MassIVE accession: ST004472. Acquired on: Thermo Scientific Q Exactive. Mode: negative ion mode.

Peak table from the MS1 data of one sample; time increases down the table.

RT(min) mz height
11.91 92.007 2.4e5
11.91 244.976 2.3e5
11.91 222.945 1.5e5
11.91 74.003 1.4e5
11.92 74.999 4.3e5
11.93 92.063 3.3e5
11.93 73.020 3.2e5
11.93 137.986 1.1e5
11.94 184.994 7.6e5
11.94 116.031 2.9e5
11.95 134.047 3.9e5
11.95 131.090 3.3e5
11.95 116.972 2.5e5
11.96 139.043 1.4e5
11.97 366.150 4.4e5
11.97 153.059 1.4e5
11.98 72.993 2.8e5
11.98 248.200 1.2e5
11.98 74.999 6.6e5
11.98 116.928 1.4e5
11.99 76.039 2.1e5
12.00 134.047 4.1e5
12.00 248.193 1.7e5
12.01 92.062 4.2e5
12.01 73.029 4.0e5
12.01 185.154 8.9e5
12.01 200.020 2.6e5
12.02 221.158 7.3e5
12.02 248.197 1.9e5
12.02 153.059 1.8e5
12.03 221.161 4.5e5
12.03 143.023 3.0e5
12.03 85.999 6.7e5
12.04 117.075 7.0e5
12.04 92.006 4.2e5
12.04 245.223 3.1e5
12.04 223.159 1.8e5
12.05 131.044 6.3e5
12.05 76.039 2.9e5
12.05 117.038 9.0e5
